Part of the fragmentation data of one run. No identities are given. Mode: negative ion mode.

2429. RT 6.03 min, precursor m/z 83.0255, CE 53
mz,intensity
50.9970,15
69.0795,15
69.2701,15
83.0257,100

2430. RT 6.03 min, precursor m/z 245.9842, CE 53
mz,intensity
61.9884,100
91.9917,27
103.2229,12
113.6273,13
114.6572,12
167.5196,12
240.8486,13

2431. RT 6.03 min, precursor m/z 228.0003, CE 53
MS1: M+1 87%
mz,intensity
52.0724,81
95.1014,71
144.1409,87
164.9039,75
224.1158,100

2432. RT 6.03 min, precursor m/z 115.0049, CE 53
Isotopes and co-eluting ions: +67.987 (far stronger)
mz,intensity
51.1876,82
60.4901,68
74.5403,63
74.9011,70
87.9888,67
90.8412,73
101.2495,100

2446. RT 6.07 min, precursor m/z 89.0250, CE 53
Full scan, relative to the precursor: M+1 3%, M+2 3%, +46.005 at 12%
mz,intensity
54.2260,2
55.1413,2
60.4848,2
62.6106,2
71.0139,4
80.1423,3
87.0092,3
89.0251,100

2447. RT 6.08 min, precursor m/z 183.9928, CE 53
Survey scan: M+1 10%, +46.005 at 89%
mz,intensity
68.9958,100
69.9993,42
91.9905,11
112.9871,13
113.9903,25
116.9386,5

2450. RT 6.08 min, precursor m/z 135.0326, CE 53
mz,intensity
65.0145,26
66.9809,22
91.9918,48
92.0262,82
99.9263,28
135.0329,100

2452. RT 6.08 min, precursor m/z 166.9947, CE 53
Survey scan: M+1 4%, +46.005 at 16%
mz,intensity
68.9959,100
70.9529,31
91.9896,53
91.9949,31

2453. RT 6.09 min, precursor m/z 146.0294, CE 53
mz,intensity
56.1253,49
67.8083,62
89.6824,55
91.8478,62
91.9887,100
91.9936,88
117.8181,61

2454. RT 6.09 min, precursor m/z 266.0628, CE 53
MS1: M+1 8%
mz,intensity
61.9884,100
66.2467,10
91.9913,27
164.3366,11
198.9803,13

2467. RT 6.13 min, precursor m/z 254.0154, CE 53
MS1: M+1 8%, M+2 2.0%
mz,intensity
61.9883,100

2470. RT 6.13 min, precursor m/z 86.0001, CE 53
mz,intensity
69.3430,7
74.6986,7
86.0002,100

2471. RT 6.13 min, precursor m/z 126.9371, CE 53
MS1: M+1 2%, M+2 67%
mz,intensity
59.0824,10
82.2888,11
82.9465,100
91.9897,12

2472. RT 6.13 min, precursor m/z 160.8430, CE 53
mz,intensity
91.9907,46
160.8439,100

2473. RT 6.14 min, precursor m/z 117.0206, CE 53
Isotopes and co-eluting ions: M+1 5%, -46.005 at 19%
mz,intensity
51.3464,13
53.1297,14
73.0296,100
91.9901,30
117.0204,32

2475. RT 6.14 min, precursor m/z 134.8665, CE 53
mz,intensity
65.0145,9
66.0097,9
89.0253,10
91.9877,13
91.9929,32
92.0263,42
134.8671,100

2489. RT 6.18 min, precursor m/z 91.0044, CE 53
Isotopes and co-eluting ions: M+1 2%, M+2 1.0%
mz,intensity
52.7165,89
58.6588,100
62.9315,94

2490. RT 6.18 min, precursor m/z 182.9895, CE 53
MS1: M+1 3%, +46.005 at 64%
mz,intensity
68.9958,100
112.9871,23

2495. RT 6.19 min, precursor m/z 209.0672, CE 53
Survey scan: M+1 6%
mz,intensity
53.3840,35
58.2825,39
61.6721,44
62.1387,40
69.7366,42
70.3932,42
91.9919,100
120.5555,51
154.3416,49

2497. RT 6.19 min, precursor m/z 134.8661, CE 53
mz,intensity
58.0417,14
65.0144,19
91.9928,23
92.0263,34
121.0781,14
134.8669,100

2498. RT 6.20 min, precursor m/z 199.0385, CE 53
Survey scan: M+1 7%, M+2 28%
mz,intensity
50.9079,86
57.2579,83
59.8840,78
74.2050,96
77.1071,90
123.3429,98
130.5395,100
174.9422,90
184.6806,96
185.4287,85

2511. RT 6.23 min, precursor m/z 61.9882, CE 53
mz,intensity
61.9884,100

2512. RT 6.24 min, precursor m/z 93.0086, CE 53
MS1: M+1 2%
mz,intensity
56.5541,34
65.0147,84
93.0105,100

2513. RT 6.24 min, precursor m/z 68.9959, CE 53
mz,intensity
53.8677,100

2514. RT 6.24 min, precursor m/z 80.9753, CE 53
mz,intensity
56.0438,66
60.0662,76
61.9559,74
73.0919,83
77.0119,100
78.0897,81

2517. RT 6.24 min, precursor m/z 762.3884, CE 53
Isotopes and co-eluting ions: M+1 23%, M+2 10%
mz,intensity
79.9578,100
80.9657,13
106.9823,8
112.1107,5
285.7820,6
440.9896,6
514.2860,51
570.1224,6

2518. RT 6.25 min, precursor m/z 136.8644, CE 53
mz,intensity
64.6953,30
64.7928,30
75.8973,29
82.5507,34
116.0208,31
131.3372,32
136.8640,100

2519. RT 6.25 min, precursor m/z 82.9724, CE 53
mz,intensity
51.1913,69
59.4969,100
61.1996,76
75.8449,80

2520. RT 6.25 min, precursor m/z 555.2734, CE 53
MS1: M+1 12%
mz,intensity
52.0175,17
78.9594,49
91.9903,100
96.0815,22
119.9566,26
144.0051,25
341.7116,23
358.9393,27
555.2731,27

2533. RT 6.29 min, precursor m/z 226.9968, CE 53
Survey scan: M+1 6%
mz,intensity
54.8909,75
71.0140,82
80.9638,79
91.9916,89
96.0189,100
124.1591,87

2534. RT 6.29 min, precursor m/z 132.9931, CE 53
mz,intensity
65.9122,9
68.9957,100
69.9753,10
71.0140,48
91.9929,14
115.0051,56

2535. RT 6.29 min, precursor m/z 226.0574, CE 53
mz,intensity
61.9883,100
91.9920,16
195.1124,13
204.7889,14
214.8599,14

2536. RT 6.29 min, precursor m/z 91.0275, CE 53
mz,intensity
52.4374,100
59.3072,87
73.9401,88

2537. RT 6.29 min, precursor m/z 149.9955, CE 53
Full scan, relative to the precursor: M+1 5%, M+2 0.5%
mz,intensity
52.8694,84
53.7915,82
54.3890,80
96.4052,96
100.2125,100
100.8244,97
105.4964,95

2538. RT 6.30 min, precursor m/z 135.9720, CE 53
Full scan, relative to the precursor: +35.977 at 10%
mz,intensity
63.3139,55
103.9019,66
123.1935,64
133.0496,60
134.4232,57
135.9731,100

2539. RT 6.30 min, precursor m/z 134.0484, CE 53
mz,intensity
91.9895,98
91.9947,61
99.1229,48
134.0493,100

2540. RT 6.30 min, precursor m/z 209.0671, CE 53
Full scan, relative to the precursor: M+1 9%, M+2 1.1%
mz,intensity
91.9927,100
145.9673,47
153.8272,59
163.9019,56

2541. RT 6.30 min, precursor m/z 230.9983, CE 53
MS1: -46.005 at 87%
mz,intensity
56.0441,31
68.9958,100
71.9311,41
181.1043,40

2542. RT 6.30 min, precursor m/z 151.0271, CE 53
mz,intensity
64.5700,95
69.0769,86
69.7936,78
70.5175,88
99.8997,100

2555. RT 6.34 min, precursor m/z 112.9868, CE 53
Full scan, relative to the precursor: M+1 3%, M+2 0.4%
mz,intensity
68.9958,100
112.9871,5

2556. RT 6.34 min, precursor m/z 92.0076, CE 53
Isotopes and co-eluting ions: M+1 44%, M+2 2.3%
mz,intensity
56.7107,85
58.0439,86
59.4679,88
60.2959,91
73.8257,100

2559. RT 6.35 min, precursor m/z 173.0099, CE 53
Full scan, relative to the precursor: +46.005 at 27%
mz,intensity
52.8537,69
55.3833,77
62.9858,91
67.4875,93
69.3592,92
72.0617,86
84.8603,100
106.8086,93

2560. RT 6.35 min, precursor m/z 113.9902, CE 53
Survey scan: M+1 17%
mz,intensity
66.7366,55
68.9959,99
69.9991,85
91.9906,100

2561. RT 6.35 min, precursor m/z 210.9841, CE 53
mz,intensity
58.1952,68
59.7537,75
60.0791,64
63.9845,72
91.9899,100

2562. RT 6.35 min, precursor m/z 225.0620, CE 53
mz,intensity
60.3027,13
62.5826,15
63.7918,15
65.5736,14
70.2596,15
86.0548,18
91.9895,100
124.7892,17

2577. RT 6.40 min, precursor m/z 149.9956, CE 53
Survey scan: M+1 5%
mz,intensity
88.9728,43
91.9923,50
106.0058,52
149.9957,100

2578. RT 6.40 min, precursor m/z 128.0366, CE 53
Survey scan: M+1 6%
mz,intensity
61.0289,13
91.9874,33
91.9936,68
106.9033,13
128.0366,100

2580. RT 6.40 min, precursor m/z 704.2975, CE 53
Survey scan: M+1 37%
mz,intensity
79.9578,100
80.9657,13
91.9930,19
106.9821,9
160.1972,6
514.2885,17
515.2899,62

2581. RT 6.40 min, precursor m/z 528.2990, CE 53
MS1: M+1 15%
mz,intensity
73.9669,12
76.9270,10
79.9578,100
91.9922,17
147.0694,13
346.0432,12
383.7098,13
389.7136,13
528.3011,83

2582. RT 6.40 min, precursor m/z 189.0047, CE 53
mz,intensity
63.5108,76
74.7493,85
141.9383,98
181.5947,100

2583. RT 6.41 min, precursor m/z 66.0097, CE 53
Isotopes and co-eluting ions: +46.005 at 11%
mz,intensity
58.4644,3
58.5909,3
61.8104,3
66.0098,100

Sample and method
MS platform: Thermo Q Exactive Orbitrap
Run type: pooled QC
Run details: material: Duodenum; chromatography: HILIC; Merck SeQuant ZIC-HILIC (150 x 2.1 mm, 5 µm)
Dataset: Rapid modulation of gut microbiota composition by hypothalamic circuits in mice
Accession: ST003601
